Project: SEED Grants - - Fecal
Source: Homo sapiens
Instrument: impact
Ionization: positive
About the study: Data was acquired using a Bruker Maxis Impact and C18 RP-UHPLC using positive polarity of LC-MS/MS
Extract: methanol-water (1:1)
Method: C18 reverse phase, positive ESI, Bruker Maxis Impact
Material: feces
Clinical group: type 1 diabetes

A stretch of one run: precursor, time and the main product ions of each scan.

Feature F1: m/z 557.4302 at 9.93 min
LARGE	273.152 275.135 301.186 555.423 555.472 557.428
MEDIUM	90.977 209.123 226.956 275.169 277.150 299.170 302.188 303.200

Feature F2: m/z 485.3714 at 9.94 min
LARGE	201.094 485.371
MEDIUM	202.097
SMALL	203.101

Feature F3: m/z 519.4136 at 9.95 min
LARGE	235.137 519.414
MEDIUM	236.140 517.392
SMALL	233.121 261.158 473.500 516.386 517.302

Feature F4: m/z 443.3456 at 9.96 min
LARGE	443.345
MEDIUM	389.181 441.328
SMALL	179.074 259.042 315.103 333.114

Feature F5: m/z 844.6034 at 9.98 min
LARGE	844.602
MEDIUM	841.602 841.937 842.271
SMALL	117.096 389.259 447.304 505.347 563.388 621.433 679.480 737.522 842.607 842.933

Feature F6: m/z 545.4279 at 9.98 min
LARGE	259.137 261.153 389.311 543.414 545.429
MEDIUM	235.136 261.115 263.165 275.171 289.184 337.110 390.311 485.374 486.376

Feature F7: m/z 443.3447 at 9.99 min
LARGE	443.344
MEDIUM	179.071 315.109 389.182 441.330

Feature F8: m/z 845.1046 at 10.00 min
LARGE	845.103
SMALL	389.260 447.302 505.344 563.387 621.433 679.477 737.521 841.602 841.935 842.272 842.602 842.937 843.596

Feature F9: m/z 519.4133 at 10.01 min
LARGE	517.388 519.414
MEDIUM	235.138 516.388
SMALL	236.140 249.114 473.492 516.458 517.331

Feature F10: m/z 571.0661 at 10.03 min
LARGE	571.066
MEDIUM	315.164
SMALL	164.926 285.155 291.164 316.168 317.181 319.196 389.260 417.342 550.571 569.337 569.433 569.487

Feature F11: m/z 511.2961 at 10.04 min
LARGE	142.942
MEDIUM	143.940 160.953 249.117 337.114 508.590 509.260 509.425 509.490
SMALL	508.414

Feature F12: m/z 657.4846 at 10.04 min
LARGE	401.238 402.244 657.484
MEDIUM	321.249 411.374 654.459 654.494 654.549 655.473 655.541
SMALL	349.281 399.222 403.250 654.964

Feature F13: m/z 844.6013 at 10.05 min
LARGE	844.601
SMALL	117.094 389.261 447.302 505.345 563.390 621.433 679.476 737.516 841.596 841.936 842.270 842.607 842.938

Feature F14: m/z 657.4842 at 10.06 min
LARGE	401.239 402.244 657.484
MEDIUM	321.248 654.466 654.548 655.469 655.513
SMALL	349.278 399.225 403.242 411.369 654.964

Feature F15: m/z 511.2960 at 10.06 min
LARGE	142.942
MEDIUM	249.119 259.133 508.597 509.488
SMALL	143.942 160.956 509.261 509.432

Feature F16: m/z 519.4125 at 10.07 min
LARGE	516.385 517.391 519.415
MEDIUM	235.139 260.133 504.462
SMALL	517.322

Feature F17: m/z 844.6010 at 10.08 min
LARGE	844.601
SMALL	175.137 186.129 389.258 447.303 505.346 563.389 621.430 679.476 737.522 841.601 841.933 842.273 842.602

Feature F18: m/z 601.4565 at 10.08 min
LARGE	317.180 318.183 601.457
MEDIUM	315.163 599.443
SMALL	319.192

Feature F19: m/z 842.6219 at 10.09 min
LARGE	117.093 157.109 175.137 186.130 389.260 447.305 505.344 563.390 621.431 679.475 737.515 795.561 839.584 840.601

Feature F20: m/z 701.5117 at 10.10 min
LARGE	417.235 699.497 701.511
MEDIUM	158.967 226.959 261.153 415.218 418.237 698.501 698.580
SMALL	365.145 419.247 543.408 698.999

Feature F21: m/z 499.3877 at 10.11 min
LARGE	158.969 215.109 499.387
MEDIUM	90.979 216.110 226.957 243.139 496.486 497.325 497.426
SMALL	133.107 213.095 233.119 497.484

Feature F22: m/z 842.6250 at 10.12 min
LARGE	117.093 175.138 186.127 365.148 389.259 447.304 505.345 563.391 621.431 622.435 679.478 737.519 795.566 839.586

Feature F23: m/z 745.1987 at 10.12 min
LARGE	743.552 745.197
MEDIUM	741.536 741.593 742.532 742.589
SMALL	262.259 438.300 467.323 485.300 487.305 525.359 743.024 743.442

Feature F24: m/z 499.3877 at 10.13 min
LARGE	215.109 499.387
MEDIUM	90.978 158.969 201.095 216.114 217.126 226.958 496.476
SMALL	133.104 307.270 497.288 497.324 497.423

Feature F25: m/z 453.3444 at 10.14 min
LARGE	187.041
MEDIUM	188.044 451.271 453.346
SMALL	90.975 450.249 450.417 451.234

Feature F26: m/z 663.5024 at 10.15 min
LARGE	660.500 660.577 661.481 661.588 663.500
MEDIUM	321.248 322.251 323.262 351.297 421.279 576.483
SMALL	324.271 349.280 404.255

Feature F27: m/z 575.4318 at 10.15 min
LARGE	164.924 573.425 575.436
MEDIUM	142.942 289.148 291.167 291.200 572.069 572.456
SMALL	123.045 261.152 337.114 572.414 573.184

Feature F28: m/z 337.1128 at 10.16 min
LARGE	337.113
MEDIUM	335.188
SMALL	335.225

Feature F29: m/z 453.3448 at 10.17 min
LARGE	187.042
MEDIUM	188.045 205.050 453.344
SMALL	189.048

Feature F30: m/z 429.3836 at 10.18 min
LARGE	158.969 163.116 165.096 191.110
MEDIUM	90.978 137.103 149.102 166.095 177.096 205.128 219.145 226.962 233.159 429.382

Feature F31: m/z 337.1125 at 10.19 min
LARGE	337.113
MEDIUM	335.190
SMALL	267.162

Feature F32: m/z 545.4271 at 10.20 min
LARGE	233.120 261.152 263.168 545.429
MEDIUM	234.123 262.155 291.200 543.414
SMALL	231.106 251.131 259.134 287.168

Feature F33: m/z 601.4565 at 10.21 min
LARGE	317.180 601.457
MEDIUM	315.165 318.183 319.193 599.441

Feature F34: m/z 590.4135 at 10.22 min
LARGE	590.413
SMALL	142.941 236.244 264.274 303.166 305.180 319.195 331.198 389.258 447.308 587.444 587.557 588.444 588.561

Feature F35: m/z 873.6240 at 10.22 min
LARGE	873.623
SMALL	117.094 175.139 186.130 389.261 447.303 505.346 563.386 621.430 679.473 737.516 853.604 870.626 871.643

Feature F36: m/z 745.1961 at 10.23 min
LARGE	745.197
MEDIUM	742.550 743.568
SMALL	409.280 438.298 438.803 467.319 485.297 487.310 496.332 679.472 737.517 741.559 741.597

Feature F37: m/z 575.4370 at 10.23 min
LARGE	575.439
MEDIUM	164.924 573.421
SMALL	142.940 236.242 261.115 261.151 275.134 289.184 291.199 337.117 365.142 572.450 573.185

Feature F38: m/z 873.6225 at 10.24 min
LARGE	873.623
SMALL	117.094 175.138 186.129 389.260 447.303 505.346 563.390 621.428 679.475 737.518 795.562 853.600 871.624

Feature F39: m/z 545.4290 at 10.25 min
LARGE	233.120 545.428
MEDIUM	234.124 235.136 261.152 543.413
SMALL	251.133 262.154 291.200 337.112

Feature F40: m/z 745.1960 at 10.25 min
LARGE	745.197
MEDIUM	742.540 743.565
SMALL	380.258 438.298 447.299 467.323 485.305 554.387 589.460 679.480 741.548 741.591 742.593

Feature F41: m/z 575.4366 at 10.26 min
LARGE	575.437
MEDIUM	164.923 573.423 573.459 573.503
SMALL	142.941 236.240 261.153 265.147 289.184 291.198 572.457 573.302 573.916

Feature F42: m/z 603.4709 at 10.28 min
LARGE	317.180 319.196 320.198 603.471
MEDIUM	601.457
SMALL	318.184

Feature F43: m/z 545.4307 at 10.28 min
LARGE	233.120 235.137 543.416 545.430
MEDIUM	219.104 234.125 236.136 261.154 337.112 543.493
SMALL	263.168 287.171 483.388 542.434

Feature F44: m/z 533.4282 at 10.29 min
LARGE	531.399 533.428
SMALL	90.978 158.968 226.959 249.160 530.407 530.444 530.499 531.300

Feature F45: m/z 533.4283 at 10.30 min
LARGE	531.399 533.429
SMALL	90.979 158.969 226.962 249.147 516.505 530.375 530.438 531.310

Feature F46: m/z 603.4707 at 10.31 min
LARGE	319.195 603.472
MEDIUM	317.180 320.198 345.212 444.362 601.458
SMALL	600.450

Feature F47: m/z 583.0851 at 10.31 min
LARGE	301.183
MEDIUM	164.925 226.957 299.170 302.190 329.216 331.216 389.261 438.297 447.305 496.345 580.393 581.430 581.484

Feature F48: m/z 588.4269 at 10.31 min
LARGE	301.185 302.188 305.179 585.459 586.465
MEDIUM	306.183 307.191 329.216 333.211 389.260 447.301 505.344 563.388 586.578

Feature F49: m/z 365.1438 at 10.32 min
LARGE	365.144
MEDIUM	90.979 158.968
SMALL	105.036 226.958 243.105

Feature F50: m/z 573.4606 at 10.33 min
LARGE	261.152 573.461
MEDIUM	262.155 411.369 571.446

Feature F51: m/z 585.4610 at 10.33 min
LARGE	301.184 585.464
MEDIUM	299.169 302.187 303.198 305.180 329.214 333.210 380.256 389.260 409.273 438.297 447.301 583.445

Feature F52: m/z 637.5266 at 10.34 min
LARGE	226.956 385.245 635.533 637.532
MEDIUM	158.968 164.929 327.236 333.283 383.231 386.250 634.440 634.498
SMALL	325.205 337.112

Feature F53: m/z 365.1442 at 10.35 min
LARGE	365.144
MEDIUM	90.979 158.968 226.957
SMALL	243.103 363.221

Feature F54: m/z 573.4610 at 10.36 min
LARGE	261.152 573.461
MEDIUM	262.157
SMALL	275.169 289.183 571.443

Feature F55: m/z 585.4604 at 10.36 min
LARGE	301.184 302.188 585.463
MEDIUM	299.169 305.181 583.445
SMALL	303.199

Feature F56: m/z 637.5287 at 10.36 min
LARGE	385.243 635.536 637.532
MEDIUM	158.969 226.958 327.239 333.284 634.482 634.545 635.421
SMALL	164.923 383.229 386.246 634.768

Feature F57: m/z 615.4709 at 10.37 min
LARGE	317.180 318.183 615.472
MEDIUM	307.195 333.210 590.079 590.417 612.505 613.453 613.501
SMALL	319.190 331.192 590.747

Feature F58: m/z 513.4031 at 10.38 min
LARGE	201.093 510.497 513.403
MEDIUM	142.942 202.096 511.498
SMALL	215.109 217.125 219.104 259.174 509.494 511.328 511.455

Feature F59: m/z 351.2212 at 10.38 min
LARGE	349.205 351.222
MEDIUM	333.212
SMALL	90.979

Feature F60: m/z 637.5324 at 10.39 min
LARGE	635.535 637.533
MEDIUM	226.957 327.237 333.283 385.243 634.105 634.488
SMALL	158.966 283.267
